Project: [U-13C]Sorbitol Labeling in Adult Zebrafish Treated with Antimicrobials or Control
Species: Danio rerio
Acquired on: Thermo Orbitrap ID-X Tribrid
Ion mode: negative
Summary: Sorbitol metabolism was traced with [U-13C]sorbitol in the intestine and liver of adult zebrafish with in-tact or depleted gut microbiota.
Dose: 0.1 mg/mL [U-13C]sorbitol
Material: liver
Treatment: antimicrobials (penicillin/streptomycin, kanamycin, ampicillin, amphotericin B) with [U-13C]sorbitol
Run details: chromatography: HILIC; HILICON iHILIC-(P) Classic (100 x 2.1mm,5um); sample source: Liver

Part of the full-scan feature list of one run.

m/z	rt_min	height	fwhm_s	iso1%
292.072	8.16	5.2e3	8	-
339.093	8.16	4.1e3	8	21
157.125	8.16	4.0e3	20	-
165.042	8.16	3.6e3	11	-
145.050	8.16	3.6e3	22	-
259.091	8.16	3.4e3	7	-
125.900	8.17	7.1e4	19	-
120.038	8.17	1.0e4	10	-
375.154	8.17	8.1e3	7	20
319.091	8.17	4.5e3	8	-
130.087	8.18	1.5e4	28	-
203.050	8.18	1.3e4	8	-
455.098	8.18	3.4e3	9	19
200.054	8.19	7.3e3	10	-
136.863	8.19	3.9e3	7	-
134.866	8.20	1.0e4	19	-
200.056	8.20	3.4e3	6	-
129.019	8.21	8.0e3	15	-
117.020	8.21	5.7e3	3	-
203.048	8.21	5.6e3	5	-
149.945	8.21	4.0e3	15	-
145.014	8.22	3.2e3	13	-
113.024	8.23	5.1e3	13	-
74.025	8.24	6.6e4	5	-
114.936	8.24	2.6e4	13	-
85.029	8.24	3.8e3	17	-
75.009	8.24	3.5e3	3	-
203.062	8.25	3.0e4	10	9
288.034	8.25	1.5e4	7	8
147.030	8.25	7.1e3	2	-
407.120	8.25	6.4e3	10	27
293.178	8.25	4.2e3	13	-
114.937	8.26	2.0e4	5	-
156.991	8.26	1.4e4	24	-
155.035	8.26	5.6e3	11	-
395.083	8.26	3.8e3	11	-
429.102	8.26	3.7e3	6	-
88.041	8.28	9.3e4	4	-
254.017	8.28	6.7e3	5	-
130.062	8.28	6.0e3	4	-
185.045	8.28	6.0e3	11	-
285.059	8.28	5.1e3	7	-
101.025	8.28	4.2e3	5	-
335.050	8.28	3.6e3	4	-
185.047	8.28	3.3e3	8	-
156.998	8.28	3.2e3	13	-
266.052	8.29	8.8e4	8	5
171.030	8.29	3.9e4	9	5
108.013	8.29	2.8e4	5	-
232.046	8.29	4.7e3	11	-
97.029	8.29	3.7e3	10	-
185.009	8.30	1.0e4	8	7
350.053	8.30	5.1e3	3	-
208.985	8.30	4.6e3	4	-
280.031	8.30	4.2e3	10	-
317.049	8.30	4.1e3	13	15
175.025	8.30	3.8e3	19	-
203.051	8.31	2.0e4	4	-
415.106	8.31	1.3e4	11	-
230.016	8.31	5.4e3	7	-
127.040	8.31	4.6e3	13	-
232.048	8.31	4.0e3	8	-
99.009	8.32	1.1e5	4	-
292.036	8.32	4.8e3	4	-
79.958	8.33	9.5e4	2	-
383.115	8.33	4.4e3	8	23
130.062	8.33	4.2e3	4	-
171.031	8.34	7.6e3	4	11
174.958	8.34	6.5e3	4	-
118.993	8.34	5.2e3	7	-
328.071	8.35	9.1e3	6	13
125.007	8.36	2.4e4	3	-
123.964	8.37	5.5e3	3	-
99.010	8.39	7.1e3	5	-
124.004	8.40	4.4e4	3	-
125.005	8.43	2.3e4	11	-
106.981	8.43	4.6e3	6	-
249.029	8.43	1.6e4	7	-
249.033	8.43	8.1e3	7	-
126.000	8.43	5.1e3	8	-
116.072	8.43	3.9e3	11	-
150.023	8.44	1.4e4	7	-
81.953	8.44	8.0e3	8	-
374.037	8.44	6.2e3	6	-
81.953	8.44	5.1e3	14	-
624.067	8.45	1.7e4	6	16
250.021	8.45	1.2e4	7	-
173.423	8.45	5.9e3	10	-
80.965	8.45	4.3e3	7	-
121.030	8.45	3.8e3	21	-
499.052	8.46	1.1e5	6	9
124.421	8.46	3.3e3	7	-
271.004	8.47	1.9e4	9	-
106.981	8.47	6.4e3	7	-
173.424	8.47	5.2e3	11	-
252.021	8.47	4.2e3	6	-
749.082	8.47	3.9e3	7	-
120.039	8.47	3.9e3	5	-
125.007	8.48	8.9e4	10	-
127.006	8.48	1.2e4	5	-
143.035	8.48	3.4e3	6	-
128.007	8.48	3.3e3	12	-
249.016	8.48	1.4e4	7	-
150.024	8.48	5.9e3	7	-
406.102	8.49	4.3e3	7	-
281.087	8.50	1.6e4	6	18
206.010	8.50	1.1e4	12	-
154.061	8.51	1.4e4	4	-
88.040	8.53	7.9e3	3	-
147.030	8.53	4.1e3	5	-
281.088	8.54	1.8e4	5	11
162.983	8.54	6.5e3	8	-
245.044	8.55	5.0e3	11	-
106.981	8.55	3.7e3	7	-
132.868	8.56	6.0e3	6	-
127.006	8.56	3.6e3	4	-
125.007	8.59	2.4e4	5	-
118.051	8.59	3.6e3	10	-
126.006	8.59	3.3e3	5	-
206.011	8.60	1.1e4	22	-
73.030	8.60	8.1e3	3	-
102.056	8.60	3.8e3	5	-
114.937	8.61	1.5e4	7	-
88.041	8.62	9.6e4	7	-
125.900	8.62	4.1e4	3	-
83.025	8.62	5.7e3	7	-
68.996	8.63	1.3e4	4	-
87.009	8.63	3.5e3	4	-
102.056	8.64	5.2e3	10	-
99.009	8.64	4.0e3	9	-
119.976	8.65	1.1e4	10	-
122.976	8.65	5.6e3	8	-
124.991	8.65	5.5e3	10	-
127.015	8.66	5.9e3	15	-
162.982	8.68	2.4e4	10	-
120.038	8.68	1.5e4	7	4
68.996	8.69	2.9e4	10	-
82.041	8.69	3.9e3	10	-
103.040	8.70	2.2e4	7	-
156.997	8.70	3.5e3	7	-
145.051	8.70	3.3e3	7	-
94.981	8.71	2.3e4	10	-
142.020	8.71	1.4e4	11	-
146.966	8.71	1.3e4	5	-
217.058	8.71	3.9e3	7	-
254.015	8.72	2.3e4	7	-
271.004	8.72	2.0e4	10	-
226.996	8.72	7.8e3	8	-
155.065	8.72	6.9e3	28	-
160.061	8.72	5.1e3	8	-
96.970	8.72	4.8e3	4	-
125.007	8.72	4.1e3	4	-
134.895	8.72	3.7e3	10	-
156.001	8.72	3.5e3	31	-
195.051	8.73	1.1e5	7	3
208.985	8.73	5.3e3	6	-
124.004	8.74	5.5e3	4	-
145.053	8.75	5.1e3	4	-
125.012	8.75	4.3e3	4	-
88.041	8.76	1.3e4	3	-
365.136	8.76	4.4e3	10	-
116.935	8.76	3.6e3	6	-
270.079	8.76	3.4e3	7	-
116.072	8.77	5.5e3	6	-
270.076	8.77	4.0e3	8	-
136.863	8.77	3.7e3	8	-
74.025	8.78	4.2e4	2	-
292.058	8.78	8.8e3	7	-
145.057	8.78	6.1e3	4	-
134.865	8.78	5.0e3	30	-
94.981	8.79	7.0e3	5	-
125.901	8.79	3.6e3	5	-
79.957	8.80	5.3e3	4	-
101.072	8.80	3.5e3	10	-
466.124	8.80	3.3e3	11	-
227.065	8.81	1.2e4	13	-
347.104	8.81	1.1e4	11	-
217.005	8.81	8.1e3	5	-
134.866	8.81	7.0e3	22	-
128.036	8.82	1.1e5	10	-
181.038	8.82	3.6e3	13	-
291.132	8.83	3.4e4	6	6
313.113	8.83	2.1e4	8	9
132.868	8.83	1.2e4	24	-
143.036	8.83	4.6e3	5	-
165.042	8.83	4.4e3	8	-
487.179	8.84	1.4e4	8	26
109.041	8.84	7.3e3	5	-
227.067	8.84	6.7e3	16	17
165.040	8.86	1.2e4	13	-
145.068	8.86	1.2e4	7	-
103.041	8.86	9.2e3	5	-
128.036	8.87	7.8e4	5	1
255.235	8.87	6.7e3	4	-
377.086	8.89	5.2e3	17	-
83.026	8.89	3.7e3	6	-
156.028	8.89	3.6e3	9	-
230.039	8.90	4.7e3	15	-
203.020	8.90	3.5e3	13	-
131.035	8.91	1.9e4	9	-
